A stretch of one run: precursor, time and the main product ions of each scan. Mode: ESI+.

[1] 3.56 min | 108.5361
strong (>30%): 82.9970 86.0031 87.0029 95.9931 98.0001 98.8890 104.0140

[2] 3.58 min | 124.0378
strong (>30%): 79.0549 124.0367
medium (5-30%): 80.0505 100.0321 113.9674 116.0061 116.9703

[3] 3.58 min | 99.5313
strong (>30%): 86.0058 87.0038 95.0092
medium (5-30%): 77.0002 81.0178 81.9950 88.0224 90.9487 96.0104

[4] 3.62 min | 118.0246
strong (>30%): 104.0150 116.0069
medium (5-30%): 85.9433

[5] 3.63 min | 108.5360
strong (>30%): 86.0053 96.0092 99.9812
medium (5-30%): 77.9979 86.1097

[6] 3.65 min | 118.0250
strong (>30%): 76.9347 79.0212 113.9876 114.9975 116.0046
medium (5-30%): 100.9317 113.0529

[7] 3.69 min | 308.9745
strong (>30%): 152.9430 248.9688
medium (5-30%): 94.0291 121.9524 131.0538 136.0320 136.9796 167.0365 179.0367 188.9682 232.9944 266.9821 303.0807 308.9734

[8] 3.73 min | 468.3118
strong (>30%): 184.0731 468.3109
medium (5-30%): 104.1028 141.1301 156.0459 160.0773 193.0383 284.9564 410.0637 411.1292 411.6620 420.3315 438.8243 450.2939

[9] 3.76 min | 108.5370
strong (>30%): 78.0002 90.9458 95.0071

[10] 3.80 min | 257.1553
strong (>30%): 170.0777 225.1262 234.1366 243.1429 246.1473
medium (5-30%): 83.0879 93.0693 101.9874 157.0670 161.0796 215.9808 216.1279 227.0963 237.1401

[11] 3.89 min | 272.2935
strong (>30%): 272.2953
medium (5-30%): 79.0204 85.1015 114.0562 136.9716 155.0685 186.9173 188.9685 204.9689 226.1236 237.0481 238.0675 248.9278 269.8922

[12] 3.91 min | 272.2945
strong (>30%): 272.2954
medium (5-30%): 76.9277 149.1334 152.9483 155.9760 168.9098 180.9764 190.9550 195.0977 207.0365 215.9982 220.0308 230.9587 259.9906

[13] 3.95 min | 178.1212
strong (>30%): 101.0033 178.1210
medium (5-30%): 100.0739 116.0082 117.0043 120.0540 126.0093 135.9998 152.9661 166.0123 170.9995 172.9503

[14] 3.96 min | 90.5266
strong (>30%): 79.0187 87.0046 88.0223
medium (5-30%): 87.9149

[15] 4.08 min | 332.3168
strong (>30%): 332.3173
medium (5-30%): 284.2963
weak (<5%): 136.9764 163.0058 195.9609 217.2073 237.0589 245.0234 253.9621 254.9851 270.0733 285.2719 292.1483 295.0709

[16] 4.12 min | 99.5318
strong (>30%): 87.0049 95.0075
medium (5-30%): 77.9975 79.0191 87.0395 87.0802 88.0228 96.0097 96.8847 98.0149

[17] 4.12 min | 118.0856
strong (>30%): 118.0878
medium (5-30%): 98.0174 106.9989 116.0049

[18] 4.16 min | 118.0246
strong (>30%): 118.0860
medium (5-30%): 117.0056 117.0743 117.1455

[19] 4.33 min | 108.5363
strong (>30%): 87.0037 93.0086 98.0138
medium (5-30%): 81.0482 87.0620 96.0082 98.8664

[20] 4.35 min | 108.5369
strong (>30%): 77.9974 96.0100
medium (5-30%): 98.8558 103.8688

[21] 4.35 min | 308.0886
strong (>30%): 285.0728 303.0821
medium (5-30%): 170.0461 228.9691 230.9528 232.9948 240.0958 248.9757 267.0616 274.0917 277.1542 286.1643 292.1104 308.0903

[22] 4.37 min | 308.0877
strong (>30%): 285.0732 303.0832
medium (5-30%): 79.0234 97.9908 136.9750 146.0500 154.9897 210.1186 228.2648 240.1777 267.0588 274.0900 286.0696 308.0882

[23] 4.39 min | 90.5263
strong (>30%): 88.0233
medium (5-30%): 79.0168 87.0052 89.0121

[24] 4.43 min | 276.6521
strong (>30%): 86.0959 180.9396 184.0767 197.9708 198.9652 202.1348 210.9630 213.9118 224.0021 233.9879 265.0711 268.1487 269.9937 270.9722

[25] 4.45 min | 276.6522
strong (>30%): 83.0906 125.0007 131.0020 154.9402 184.0750 193.9654 205.0855 210.9659 221.1148 228.9834 232.9471 236.8257 240.1021 252.9560

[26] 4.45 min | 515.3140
strong (>30%): 104.1069 459.2479 515.3158
medium (5-30%): 184.0741 313.2732 460.2512 478.3256
weak (<5%): 86.0973 162.9461 198.9694 240.1013 314.2768 359.1828 479.3320

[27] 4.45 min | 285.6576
strong (>30%): 184.0722 228.9783 230.0968 240.0302 246.9942 267.8267 277.1533
medium (5-30%): 104.1044 190.9382 192.9603 193.0847 216.9776 225.1920 241.9124

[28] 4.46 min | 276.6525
strong (>30%): 158.0281 163.0278 184.0761 200.9763 228.9857 256.0009 258.0448 267.8977
medium (5-30%): 154.9421 164.9916 187.9306 256.0600 256.9962 267.3210

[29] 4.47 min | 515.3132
strong (>30%): 104.1065 459.2471 515.3132
medium (5-30%): 86.0979 146.9824 313.2741 460.2518 478.3300
weak (<5%): 184.0714 198.9671 210.9732 240.1008 314.2770 485.7739

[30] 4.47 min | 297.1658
strong (>30%): 83.0859 136.9352 141.0012 184.0785 196.9292 212.9327 237.9908 256.0038 256.0410 258.0490 268.1576 270.9756 274.0141 294.1411

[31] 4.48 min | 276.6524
strong (>30%): 86.1045 104.1078 117.9985 118.9196 125.0016 136.9297 146.9804 172.9534 175.9472 180.9607 214.9355 216.1456 256.0003 275.1418

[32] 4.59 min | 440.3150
strong (>30%): 440.3116
medium (5-30%): 159.1061 168.9728 175.1457 213.0509 240.2353 267.9139 299.2624 341.1611 364.2617 394.0844 397.2671 408.8006 422.3068

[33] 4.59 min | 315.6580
strong (>30%): 136.9711 158.0401 158.9974 162.9439 162.9700 184.0710 212.2356 255.9564 270.2213 277.1565 294.1478 297.1912 305.2177 313.6733

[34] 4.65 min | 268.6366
strong (>30%): 184.0753 198.9691
medium (5-30%): 116.0691 130.9981 150.9303 195.9434 206.9308 210.9724 216.9829 226.9419 246.0826 249.1418 250.9632 257.0570

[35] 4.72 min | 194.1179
strong (>30%): 135.0415 194.1187
medium (5-30%): 94.0664 101.0053 108.9616 133.0883 149.0680 164.0467 172.9534 177.0508 188.9238
weak (<5%): 170.0638

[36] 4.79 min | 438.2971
strong (>30%): 266.2844 438.2997
medium (5-30%): 107.9695 259.9982 267.2939 284.2965 285.3047 364.2579 368.9742 377.2043 395.2538 420.2942 432.9874
weak (<5%): 407.7003

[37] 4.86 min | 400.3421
strong (>30%): 400.3459
medium (5-30%): 85.0294 299.1633 341.2803
weak (<5%): 97.0326 97.1025 146.1030 163.0416 279.0901 299.1337 300.1656 301.2499 330.1592 332.6663

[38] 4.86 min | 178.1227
strong (>30%): 101.0016 178.1248
medium (5-30%): 91.0507 119.0466 128.9518 136.9314 147.0048 149.0134 150.9790 152.9657 161.0637 165.0097 168.9569

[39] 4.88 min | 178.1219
strong (>30%): 101.0016 178.1203
medium (5-30%): 119.0483 134.0226 134.9551 150.0186 153.9968

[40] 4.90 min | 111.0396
strong (>30%): 87.0053 96.0092 99.0125
medium (5-30%): 86.9414 87.0592 88.0048 97.9884 105.0150 106.0103
weak (<5%): 88.0216

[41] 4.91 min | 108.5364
strong (>30%): 86.0068 87.0032 96.0054

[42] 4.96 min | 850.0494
strong (>30%): 808.0026 850.0530
medium (5-30%): 239.0796 322.7109 333.1235 502.4470 593.4393 627.6263 675.9592 753.1429 790.5302 807.3056 809.0150 810.0223

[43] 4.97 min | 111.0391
strong (>30%): 87.0048 96.0112 99.0146
medium (5-30%): 78.9969 79.0200 87.1072 88.0235 97.0083 97.0288 100.0148 100.0222 100.9524 105.0148 106.0140

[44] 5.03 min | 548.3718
strong (>30%): 184.0757 548.3737
medium (5-30%): 104.1086 110.0675 159.0016 177.0365 261.0373 322.8247 327.1570 349.0958 349.2373 448.0671 475.2242 531.3611

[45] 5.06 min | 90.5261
strong (>30%): 88.0231
medium (5-30%): 79.0212 87.0065

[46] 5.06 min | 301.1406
strong (>30%): 301.1424
medium (5-30%): 180.9889 197.0079 240.9934 245.0725 255.2467
weak (<5%): 79.0227 154.9412 162.9728 197.9769 198.9769 214.9563 251.9375 299.1713

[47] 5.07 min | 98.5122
strong (>30%): 96.0103
medium (5-30%): 79.0176 87.0060 88.0210 90.9466 90.9545 95.0079

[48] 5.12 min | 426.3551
strong (>30%): 85.0280 426.3540
medium (5-30%): 144.0979 172.9546 198.9639 220.8661 249.1361 293.0370 300.9838 327.2589 339.2145 367.2844 390.1791 424.3407

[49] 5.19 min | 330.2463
strong (>30%): 330.2484
medium (5-30%): 95.0171 115.0531 118.0426 159.0076 175.1073 177.9593 213.0681 283.1399 297.1598 309.1433 312.3253 313.2198 313.2890

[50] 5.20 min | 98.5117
strong (>30%): 87.0049 96.0113
medium (5-30%): 77.9967 86.0045

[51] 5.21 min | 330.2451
strong (>30%): 330.2444
medium (5-30%): 77.0076 86.0982 87.9928 160.0415 209.0920 226.2449 240.2822 247.0395 287.0328 299.6793 312.3305 313.2746 314.0778

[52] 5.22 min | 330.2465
strong (>30%): 312.3294 313.2235 330.2457
medium (5-30%): 88.0233 141.0788 153.9360 177.0140 226.2535 243.9792 265.1313 267.2273 284.2403 296.2089 299.0217

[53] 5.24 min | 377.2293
strong (>30%): 301.1488 377.2309
medium (5-30%): 161.1356 175.1200 263.0198 289.1198 306.9357 318.9039 321.1798 324.9692 329.1398 350.2580 375.2224 375.2812

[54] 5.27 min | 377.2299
strong (>30%): 301.1446 377.2279
medium (5-30%): 179.0131 219.0201 257.0153 264.0597 291.9026 302.1460 317.9891 319.1455 333.1934 341.0326 342.8448 375.2453

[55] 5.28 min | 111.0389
strong (>30%): 87.0043 96.0100
medium (5-30%): 77.9997 88.0244 97.0292 99.0125 100.0316 106.0103 108.9576
weak (<5%): 90.9490 99.9339

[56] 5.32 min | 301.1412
strong (>30%): 301.1396
medium (5-30%): 79.0219 154.9398
weak (<5%): 136.9298 172.9421 190.9546 192.9574 210.9698 213.9423 220.0902 228.9885 261.1361 288.1523 299.2725

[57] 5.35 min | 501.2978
strong (>30%): 341.3028 461.2652 501.2991
medium (5-30%): 136.9306 145.9980 172.9518 195.0014 209.1435 234.9095 462.2726 477.2265 479.7739 485.3432 495.2388

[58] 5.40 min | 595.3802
strong (>30%): 595.3821
weak (<5%): 105.1094 119.0888 184.0755 198.9714 243.1223 347.1725 437.3268 509.2805 513.1259 526.2638 544.3299 546.3057 562.8049

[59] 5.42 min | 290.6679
strong (>30%): 90.9764 111.0796 133.1065 167.9814 188.9263 188.9680 213.9583 217.9523 230.9161 250.1057 270.9509 272.9997 283.9007 289.0858

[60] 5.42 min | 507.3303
strong (>30%): 507.3266
medium (5-30%): 367.3188 461.2638 504.3001 505.3051
weak (<5%): 104.1074 122.1027 165.0104 179.0527 195.0125 341.3021 373.1952 399.1732 421.2202

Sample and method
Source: Mus musculus
Mass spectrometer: maXis
Health: autism spectrum disorder model
Project: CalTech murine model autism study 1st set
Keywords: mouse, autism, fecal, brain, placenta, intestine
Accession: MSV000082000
